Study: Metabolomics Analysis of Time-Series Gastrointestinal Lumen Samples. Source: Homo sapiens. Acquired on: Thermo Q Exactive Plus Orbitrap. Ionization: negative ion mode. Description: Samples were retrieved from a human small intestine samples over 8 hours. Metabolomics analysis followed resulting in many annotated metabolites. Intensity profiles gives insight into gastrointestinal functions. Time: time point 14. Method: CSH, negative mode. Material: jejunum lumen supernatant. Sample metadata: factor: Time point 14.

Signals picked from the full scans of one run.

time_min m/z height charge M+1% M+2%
4.31 293.175 4.0e5 1 25 -
4.31 378.275 2.7e5 - - -
4.31 545.385 2.7e5 - - -
4.31 501.378 2.6e5 1 35 -
4.31 507.372 2.6e5 - - -
4.31 137.026 2.2e5 - - -
4.31 445.352 2.1e5 - - -
4.31 370.243 1.7e5 - - -
4.31 344.134 1.6e5 - - -
4.31 403.305 1.5e5 - - -
4.31 119.023 1.3e5 - - -
4.31 230.048 1.2e5 - - -
4.31 382.914 1.2e5 - - -
4.32 449.311 7.1e5 1 29 -
4.32 439.282 5.0e5 1 25 38
4.32 419.318 2.4e5 1 20 -
4.32 418.911 1.5e5 - - -
4.32 334.106 1.1e5 - - -
4.34 212.099 1.9e5 - - -
4.34 358.945 1.5e5 - - -
4.35 508.348 1.6e5 - - -
4.35 332.270 1.1e5 - - -
4.36 381.372 4.5e5 1 33 -
4.36 396.929 1.7e5 - - -
4.37 212.046 1.8e5 - - -
4.37 747.517 1.5e5 - - -
4.37 1038.656 1.0e5 - - -
4.39 233.923 2.0e5 - - -
4.39 336.963 9.7e4 - - -
4.41 439.304 2.2e5 - - -
4.41 445.367 1.8e5 - - -
4.41 473.384 1.4e5 - - -
4.41 423.308 1.4e5 - - -
4.41 446.371 1.2e5 - - -
4.42 513.290 8.2e5 1 33 25
4.42 407.313 7.2e5 1 19 -
4.42 397.284 5.5e5 1 29 30
4.42 524.376 3.0e5 1 22 -
4.42 679.659 2.8e5 - - -
4.42 701.641 2.6e5 - - -
4.42 375.302 2.2e5 - - -
4.42 489.316 2.1e5 - - -
4.42 785.687 2.0e5 - - -
4.42 114.935 1.3e5 - - -
4.42 503.332 3.8e5 1 46 -
4.42 385.331 2.9e5 1 17 -
4.42 218.005 1.4e5 - - -
4.43 453.313 5.4e5 1 30 36
4.43 477.358 4.1e5 - - -
4.43 463.342 4.0e5 - - -
4.43 671.600 3.5e5 1 54 -
4.44 212.926 3.0e5 - - -
4.44 211.226 2.6e5 - - -
4.44 215.009 1.5e5 - - -
4.45 365.341 5.8e5 1 38 -
4.45 135.034 2.4e5 - - -
4.45 573.435 2.2e5 - - -
4.45 549.391 1.8e5 - - -
4.45 287.910 1.1e5 - - -
4.46 300.911 1.1e5 - - -
4.46 409.243 1.1e5 - - -
4.47 284.989 1.0e5 - - -
4.47 262.020 1.9e5 - - -
4.47 268.900 1.4e5 - - -
4.49 213.020 1.5e5 - - -
4.49 314.927 2.4e5 - - -
4.49 213.089 1.6e5 - - -
4.50 358.945 1.6e5 - - -
4.50 876.604 1.3e5 - - -
4.51 712.536 1.5e5 - - -
4.51 748.512 2.5e5 1 45 46
4.51 484.329 1.0e5 - - -
4.52 394.262 1.2e5 - - -
4.54 135.034 2.3e5 - - -
4.56 885.548 1.7e5 - - -
4.57 573.373 2.9e5 1 41 19
4.57 537.397 1.2e5 - - -
4.57 387.025 1.0e5 - - -
4.59 212.014 8.1e5 - - -
4.59 381.008 1.0e5 - - -
4.60 370.867 1.2e5 - - -
4.60 732.562 1.1e5 - - -
4.61 212.133 1.1e6 - - -
4.61 135.034 1.9e5 - - -
4.61 335.076 1.5e5 - - -
4.62 1001.640 1.9e5 1 61 -
4.62 508.348 1.4e5 - - -
4.62 215.081 1.2e5 - - -
4.62 768.538 1.2e5 - - -
4.62 242.984 1.0e5 - - -
4.64 211.227 2.0e5 - - -
4.64 332.270 1.0e5 - - -
4.64 212.014 9.7e5 - - -
4.64 418.911 2.0e5 - - -
4.65 135.034 2.4e5 - - -
4.66 212.096 2.1e5 - - -
4.66 426.932 1.0e5 - - -
4.67 213.089 1.7e5 - - -
4.67 137.026 1.3e5 - - -
4.67 146.964 1.4e5 - - -
4.68 744.554 1.4e5 - - -
4.68 775.596 1.1e5 - - -
4.69 394.262 1.3e5 - - -
4.69 295.227 1.2e5 - - -
4.70 212.052 2.5e5 - - -
4.71 774.572 9.4e5 1 40 -
4.71 714.551 9.3e5 1 33 13
4.71 212.099 2.1e5 - - -
4.71 856.575 1.1e5 - - -
4.71 760.556 1.7e5 - - -
4.71 777.546 1.3e5 - - -
4.73 233.923 2.3e5 - - -
4.73 127.000 8.2e5 - - -
4.73 404.896 1.1e5 - - -
4.74 137.026 1.4e5 - - -
4.74 846.632 1.2e5 - - -
4.75 148.112 1.6e5 - - -
4.75 212.014 9.1e5 - - -
4.75 135.034 2.5e5 - - -
4.75 116.927 1.2e5 - - -
4.76 146.023 1.2e5 - - -
4.77 196.024 1.0e5 - - -
4.77 435.344 7.1e5 1 25 -
4.77 449.329 6.1e5 1 27 53
4.77 527.306 1.7e5 - - -
4.77 517.347 1.5e5 - - -
4.77 393.295 1.4e5 - - -
4.78 445.220 3.0e5 1 17 43
4.78 421.329 2.2e5 - - -
4.78 761.580 2.0e5 - - -
4.78 411.300 1.9e5 - - -
4.78 508.348 1.9e5 - - -
4.78 850.571 1.4e5 - - -
4.79 211.227 2.6e5 - - -
4.79 297.997 1.5e5 - - -
4.80 212.134 8.0e5 - - -
4.80 142.039 1.1e5 - - -
4.81 212.052 2.4e5 - - -
4.81 358.945 1.6e5 - - -
4.82 214.065 1.3e5 - - -
4.84 284.989 1.1e5 - - -
4.84 648.369 1.0e5 - - -
4.84 358.994 1.0e5 - - -
4.85 439.333 9.4e5 1 26 33
4.86 212.020 1.0e6 - - -
4.86 242.984 1.0e5 - - -
4.86 135.034 2.1e5 - - -
4.86 533.420 1.7e5 - - -
4.86 118.028 1.6e5 - - -
4.86 137.026 1.6e5 - - -
4.86 226.090 1.4e5 - - -
4.87 463.378 5.5e5 1 35 -
4.87 166.031 3.0e5 - - -
4.87 445.352 2.5e5 - - -
4.87 341.268 1.4e5 - - -
4.88 212.014 7.5e5 1 13 -
4.88 393.283 2.5e5 1 16 -
4.88 157.085 1.5e5 - - -
4.88 383.173 1.3e5 - - -
4.89 352.212 1.2e5 - - -
4.89 264.016 1.1e5 - - -
4.89 344.134 3.0e5 1 13 -
4.89 230.048 2.5e5 - - -
4.89 393.294 1.8e5 - - -
4.89 287.993 1.7e5 - - -
4.89 714.551 1.6e5 - - -
4.89 126.091 1.5e5 - - -
4.89 269.088 1.4e5 - - -
4.89 619.459 1.3e5 - - -
4.89 304.211 9.8e4 - - -
4.90 293.175 7.8e5 1 18 -
4.90 449.311 6.8e5 1 29 -
4.90 557.456 6.7e5 1 45 -
4.90 433.334 6.7e5 1 29 -
4.90 244.064 5.1e5 - - -
4.90 298.129 3.9e5 - - -
4.90 419.318 3.3e5 1 36 -
4.90 672.414 3.0e5 1 47 -
4.90 471.383 2.1e5 1 23 -
4.90 284.267 1.9e5 - - -
4.90 577.412 1.9e5 1 28 -
4.90 274.180 1.1e5 - - -
4.90 405.302 1.1e5 - - -
4.90 612.392 1.1e5 - - -
4.90 129.090 1.1e5 - - -
4.90 126.343 1.0e5 - - -
4.91 358.150 8.0e5 1 20 -
4.91 316.103 2.8e5 - - -
4.91 197.047 1.7e5 - - -
4.91 256.082 1.3e5 - - -
4.91 302.087 1.2e5 - - -
4.91 173.117 1.0e5 - - -
4.91 127.000 9.8e5 - - -
4.91 143.106 2.7e5 - - -
4.91 213.135 1.5e5 - - -
4.91 209.003 1.4e5 - - -
4.91 269.248 1.3e5 - - -
4.92 387.025 1.0e5 - - -
4.93 305.022 2.0e5 - - -
4.93 196.024 1.1e5 - - -
4.93 300.911 1.2e5 - - -
4.94 220.019 1.9e5 - - -
4.94 213.021 1.5e5 - - -
4.95 381.008 1.1e5 - - -
4.96 370.867 1.1e5 - - -
4.97 135.034 2.4e5 - - -
4.97 116.971 2.0e5 - - -
4.97 374.893 1.1e5 - - -
4.97 334.105 1.1e5 - - -
4.99 335.076 1.6e5 - - -
4.99 364.888 1.1e5 - - -
4.99 915.596 1.0e5 - - -
4.99 176.948 2.9e5 - - -
4.99 115.919 1.0e5 - - -
5.00 114.935 1.0e5 - - -
5.00 336.909 1.1e5 - - -
5.01 291.007 2.0e5 - - -
5.01 373.009 1.7e5 - - -
5.01 240.944 1.1e5 - - -
5.01 118.968 9.7e4 - - -
5.02 544.448 2.0e5 1 28 -
5.02 840.573 1.6e5 - - -
5.03 213.019 1.5e5 - - -
5.03 284.989 9.9e4 - - -
5.03 212.099 1.8e5 - - -
5.04 288.908 2.8e5 - - -
5.04 233.923 1.8e5 - - -
5.05 156.942 2.1e5 - - -
5.06 286.911 4.8e5 - - -
5.06 118.028 1.8e5 - - -
5.06 297.997 1.6e5 - - -
5.06 116.927 1.3e5 - - -
5.06 139.005 8.0e5 - - -
5.06 210.930 4.8e5 - - -
5.06 445.220 3.9e5 - - -
5.06 325.183 3.2e5 - - -
5.06 508.348 2.3e5 - - -
5.06 439.282 2.3e5 - - -
5.06 232.978 2.1e5 - - -
5.06 447.217 1.6e5 - - -
5.06 268.900 1.3e5 - - -
5.06 734.533 1.2e5 - - -
5.06 121.028 1.2e5 - - -
5.06 648.369 1.2e5 - - -
5.06 807.491 1.1e5 - - -
5.07 135.034 2.1e5 - - -
5.07 137.026 1.8e5 - - -
5.07 215.081 1.7e5 - - -
5.07 171.138 1.6e5 - - -
5.07 394.261 1.5e5 - - -
5.07 156.979 1.1e5 - - -
5.07 141.000 8.3e5 1 6 -
5.07 311.167 2.9e5 - - -
5.07 220.019 1.9e5 - - -
5.07 393.294 1.8e5 - - -
5.07 294.178 1.7e5 - - -
5.07 297.152 1.5e5 - - -
5.07 501.415 1.4e5 - - -
5.07 265.147 1.3e5 - - -
5.07 409.243 1.3e5 - - -
5.08 344.134 4.0e5 - - -
5.08 913.537 2.7e5 1 59 -
5.08 450.313 2.2e5 - - -
5.08 899.521 1.5e5 - - -
5.08 287.993 1.5e5 - - -
5.08 256.082 1.2e5 - - -
5.09 187.383 7.0e5 - - -
5.09 378.275 4.4e5 - - -
5.09 433.334 3.9e5 - - -
5.09 187.388 3.5e5 - - -
5.09 298.129 3.3e5 - - -
5.09 923.498 3.2e5 1 48 46
5.09 187.634 3.0e5 - - -
5.09 212.125 2.6e5 - - -
5.09 749.168 2.4e5 - - -
5.09 817.519 2.0e5 1 39 -
5.09 187.639 1.6e5 - - -
5.09 226.090 1.4e5 - - -
5.10 762.583 3.9e5 - - -
5.10 1500.069 2.5e5 1 95 -
5.10 1466.112 1.6e5 - - -
5.10 269.087 1.5e5 - - -
5.11 135.034 2.5e5 - - -
5.11 126.091 1.4e5 - - -
5.11 449.311 5.6e5 - - -
5.11 464.329 4.3e5 - - -
5.11 143.106 3.0e5 - - -
5.11 701.558 2.3e5 - - -
5.11 197.047 2.3e5 - - -
5.11 284.267 1.9e5 - - -
5.12 358.150 6.7e5 1 26 -
5.12 778.604 1.8e5 - - -
5.12 1467.111 1.6e5 - - -
5.12 230.048 2.1e5 - - -
5.13 214.079 1.0e6 - - -
5.13 212.096 2.7e5 - - -
5.13 316.103 2.3e5 - - -
5.13 288.030 1.7e5 - - -
5.14 552.407 9.9e5 - - -
5.14 699.631 9.5e5 1 50 -
5.14 761.580 9.1e5 - - -
5.14 293.175 8.6e5 - - -
5.14 423.419 7.3e5 1 33 -
5.14 559.471 6.2e5 1 34 -
5.14 813.718 6.1e5 1 46 -
5.14 857.598 5.8e5 1 48 -
5.14 413.362 5.1e5 1 18 -
5.14 331.266 5.0e5 1 15 -
5.14 735.722 3.9e5 - - -
5.14 435.344 3.6e5 1 16 -
5.14 445.352 3.4e5 - - -
5.14 403.333 3.2e5 - - -
5.14 419.318 3.0e5 - - -
5.14 393.372 2.5e5 - - -
5.14 505.391 2.5e5 - - -
5.14 467.336 2.4e5 - - -
5.14 843.582 2.4e5 - - -
5.14 393.283 1.9e5 - - -
5.14 754.543 1.9e5 - - -
5.14 186.112 1.7e5 - - -
5.14 434.337 1.6e5 - - -
5.14 577.412 1.4e5 - - -
5.14 159.101 1.4e5 - - -
5.15 541.322 7.5e5 1 31 26
5.15 166.031 3.0e5 - - -
5.15 469.264 2.5e5 - - -
5.15 157.085 1.6e5 - - -
5.16 215.003 3.3e5 - - -
5.16 155.945 2.0e5 - - -
5.16 173.956 2.4e5 - - -
5.16 156.942 2.1e5 - - -
5.16 199.169 1.9e5 - - -
5.16 531.362 9.8e4 - - -
5.17 232.923 9.7e5 - - -
5.17 588.475 4.1e5 1 46 -
5.17 483.326 4.0e5 1 34 -
5.17 368.246 3.9e5 - - -
5.17 482.332 3.2e5 - - -
5.17 977.595 2.8e5 - - -
5.17 232.978 2.1e5 - - -
5.17 439.282 2.0e5 - - -
5.17 447.217 1.5e5 - - -
5.17 156.996 1.2e5 - - -
5.17 425.315 1.2e5 - - -
5.17 334.106 1.2e5 - - -
5.17 175.952 1.1e5 - - -
5.18 1001.640 3.5e5 1 75 -
5.18 176.948 2.8e5 - - -
5.18 508.348 2.4e5 - - -
5.18 370.242 1.5e5 - - -
5.18 292.945 1.2e5 - - -
5.19 174.952 7.4e5 - - -
5.19 394.261 2.0e5 - - -
5.19 268.900 1.1e5 - - -
5.19 590.472 1.4e5 - - -
5.20 127.000 8.7e5 - - -
5.21 300.911 9.9e4 - - -
5.23 288.908 2.3e5 - - -
5.23 212.134 8.3e5 - - -
5.23 310.901 1.9e5 - - -
5.23 382.914 1.3e5 - - -
5.24 208.934 6.9e5 - - -
5.24 292.890 2.3e5 - - -
5.24 233.923 2.0e5 - - -
5.24 335.076 1.2e5 - - -
5.25 445.220 3.2e5 - - -
5.25 358.945 1.8e5 - - -
5.25 842.589 1.6e5 - - -
5.25 424.423 1.2e5 - - -
5.25 297.152 9.8e4 - - -
5.26 286.911 4.6e5 - - -
5.26 210.930 3.8e5 - - -
5.26 370.867 1.1e5 - - -
5.27 374.894 1.1e5 - - -
5.28 234.920 3.1e5 - - -
5.28 135.034 2.3e5 - - -
5.28 215.081 1.0e5 - - -
5.28 212.133 1.1e6 - - -
5.28 212.926 3.3e5 - - -
5.28 297.997 1.8e5 - - -
5.28 213.021 1.6e5 - - -
5.28 383.174 1.0e5 - - -
5.29 211.226 3.1e5 - - -
5.30 904.617 2.4e5 1 49 -
5.30 212.048 1.6e5 - - -
5.30 336.963 1.1e5 - - -
5.31 878.601 7.4e5 1 50 17
5.31 213.089 1.7e5 - - -
5.32 215.081 9.8e4 - - -
5.33 212.099 1.7e5 - - -
5.33 396.929 1.6e5 - - -
5.33 366.992 1.3e5 - - -
5.34 802.603 1.6e5 1 79 -
5.34 284.989 1.2e5 - - -
5.34 778.559 3.4e5 1 58 54
5.34 558.464 1.8e5 - - -
5.34 742.583 1.4e5 - - -
5.34 815.543 1.3e5 - - -
5.34 116.927 1.3e5 - - -
5.34 588.475 1.1e5 - - -
